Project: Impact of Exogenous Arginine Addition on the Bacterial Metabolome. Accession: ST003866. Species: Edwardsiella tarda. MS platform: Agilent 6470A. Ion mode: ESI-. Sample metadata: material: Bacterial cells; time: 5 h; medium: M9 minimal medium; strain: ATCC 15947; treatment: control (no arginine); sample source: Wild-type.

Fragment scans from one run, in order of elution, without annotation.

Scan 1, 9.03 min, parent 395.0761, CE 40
up to 8%: m/z 78.9578 / 110.9840 / 185.0215 / 228.2045
8 to 33%: m/z 167.0106
over 33%: m/z 227.2014

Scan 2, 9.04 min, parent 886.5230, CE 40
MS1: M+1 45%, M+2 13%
up to 8%: m/z 78.9579 / 268.2354
8 to 33%: m/z 421.2361
over 33%: m/z 253.2171 / 267.2328 / 464.2779

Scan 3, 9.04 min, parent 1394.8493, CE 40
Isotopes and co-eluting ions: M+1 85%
up to 8%: m/z 214.0481 / 268.2359 / 465.2794
over 33%: m/z 267.2329 / 464.2776

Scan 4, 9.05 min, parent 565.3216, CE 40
up to 8%: m/z 96.9684 / 115.9196 / 141.9589 / 153.9981 / 180.8905 / 547.1946
8 to 33%: m/z 99.9244 / 178.8835 / 179.8924 / 196.8939 / 197.8944 / 267.2325 / 268.2363 / 529.1833 / 565.3238
over 33%: m/z 78.9578 / 152.9948 / 255.2326

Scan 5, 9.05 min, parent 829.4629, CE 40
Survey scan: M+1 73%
up to 8%: m/z 96.9680
8 to 33%: m/z 253.2167 / 421.2345
over 33%: m/z 78.9578 / 152.9948 / 407.2199

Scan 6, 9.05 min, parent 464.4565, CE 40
up to 8%: m/z 78.9578 / 214.0478 / 268.2360
over 33%: m/z 267.2332

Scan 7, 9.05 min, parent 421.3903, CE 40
up to 8%: m/z 78.9578 / 110.9840 / 185.0211 / 254.2204
over 33%: m/z 253.2174

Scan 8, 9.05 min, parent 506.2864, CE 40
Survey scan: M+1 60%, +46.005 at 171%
up to 8%: m/z 152.9946 / 253.2168 / 268.2367 / 279.2328
8 to 33%: m/z 78.9577 / 217.9378 / 506.2882
over 33%: m/z 267.2329

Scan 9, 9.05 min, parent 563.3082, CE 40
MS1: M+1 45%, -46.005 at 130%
up to 8%: m/z 96.9686 / 114.9480 / 141.9591 / 180.8996 / 217.9357 / 254.2211 / 451.2624 / 528.1831
8 to 33%: m/z 99.9245 / 115.9194 / 178.8837 / 179.8910 / 196.8941 / 253.2171 / 267.2326 / 563.3056
over 33%: m/z 78.9578 / 152.9948

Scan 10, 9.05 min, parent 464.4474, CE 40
up to 8%: m/z 78.9578 / 214.0476 / 268.2364
over 33%: m/z 267.2333

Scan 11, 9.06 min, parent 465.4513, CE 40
up to 8%: m/z 78.9578 / 214.0478 / 268.2613 / 269.2393
over 33%: m/z 267.2329 / 268.2365

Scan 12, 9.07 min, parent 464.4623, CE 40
up to 8%: m/z 78.9578 / 214.0480 / 268.2361
over 33%: m/z 267.2332

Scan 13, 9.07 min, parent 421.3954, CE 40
up to 8%: m/z 78.9578 / 110.9840 / 185.0214 / 254.2205
over 33%: m/z 253.2173

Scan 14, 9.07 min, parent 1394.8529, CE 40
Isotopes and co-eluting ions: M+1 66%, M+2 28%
up to 8%: m/z 214.0480 / 268.2367 / 465.2801
over 33%: m/z 267.2330 / 464.2777

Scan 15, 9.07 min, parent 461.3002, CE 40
over 33%: m/z 78.9577 / 179.2173 / 194.0810 / 267.2339 / 381.4083

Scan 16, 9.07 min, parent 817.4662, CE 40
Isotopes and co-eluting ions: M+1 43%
up to 8%: m/z 110.9837 / 152.9957 / 167.0108 / 185.0210 / 224.8730 / 228.2024 / 253.1862 / 254.2198 / 422.2425 / 543.9667
8 to 33%: m/z 78.9579
over 33%: m/z 227.2012 / 253.2170 / 395.2197 / 421.2358

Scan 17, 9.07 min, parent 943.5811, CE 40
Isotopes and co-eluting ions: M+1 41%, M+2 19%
up to 8%: m/z 78.9579 / 268.2364
8 to 33%: m/z 478.2942
over 33%: m/z 267.2328 / 464.2778

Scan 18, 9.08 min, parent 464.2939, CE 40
up to 8%: m/z 78.9578 / 214.0482 / 268.2364
over 33%: m/z 267.2332

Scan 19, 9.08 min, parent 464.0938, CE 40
up to 8%: m/z 78.9578 / 214.0482
over 33%: m/z 267.2331

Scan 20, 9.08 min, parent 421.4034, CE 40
up to 8%: m/z 78.9578 / 110.9840 / 185.0210 / 254.2206
over 33%: m/z 253.2174

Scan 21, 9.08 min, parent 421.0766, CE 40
up to 8%: m/z 78.9577 / 110.9840 / 185.0212
over 33%: m/z 253.2173

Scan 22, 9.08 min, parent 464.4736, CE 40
up to 8%: m/z 78.9578 / 214.0479
8 to 33%: m/z 268.2361
over 33%: m/z 267.2332

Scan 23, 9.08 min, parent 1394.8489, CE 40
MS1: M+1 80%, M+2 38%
up to 8%: m/z 268.2368 / 465.2820
over 33%: m/z 267.2328 / 464.2776

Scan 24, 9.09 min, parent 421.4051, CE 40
up to 8%: m/z 78.9577 / 110.9840 / 185.0209 / 254.2204
over 33%: m/z 253.2174

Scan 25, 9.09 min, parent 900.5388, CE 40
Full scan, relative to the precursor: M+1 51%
up to 8%: m/z 78.9577 / 268.2368 / 464.2773 / 479.3002
8 to 33%: m/z 421.2355
over 33%: m/z 253.2170 / 267.2327 / 478.2937

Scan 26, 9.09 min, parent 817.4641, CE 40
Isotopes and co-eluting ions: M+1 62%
up to 8%: m/z 110.9841 / 152.9948 / 167.0107 / 185.0222 / 227.1752 / 253.1861 / 254.2207 / 326.6506 / 642.2213
8 to 33%: m/z 78.9580 / 217.9553
over 33%: m/z 227.2010 / 253.2170 / 395.2199 / 421.2355

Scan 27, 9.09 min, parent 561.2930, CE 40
up to 8%: m/z 96.9678 / 150.9785 / 153.9977 / 217.9332 / 217.9725 / 222.0518 / 224.8751 / 293.0883 / 450.2596
8 to 33%: m/z 268.2355 / 307.0701 / 407.2196
over 33%: m/z 78.9578 / 152.9948 / 253.2171 / 267.2329

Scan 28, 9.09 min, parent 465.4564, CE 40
up to 8%: m/z 78.9578 / 214.0480 / 269.2388
over 33%: m/z 267.2328 / 268.2365

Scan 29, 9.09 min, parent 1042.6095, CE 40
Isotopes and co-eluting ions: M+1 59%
up to 8%: m/z 96.9686 / 134.8337 / 206.2248 / 268.2358 / 292.0594 / 414.1100 / 425.4212 / 560.2980 / 578.3253
8 to 33%: m/z 78.9578
over 33%: m/z 152.9948 / 267.2328 / 577.3254

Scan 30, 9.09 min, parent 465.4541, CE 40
up to 8%: m/z 78.9578 / 214.0477 / 269.2391
over 33%: m/z 267.2331 / 268.2369
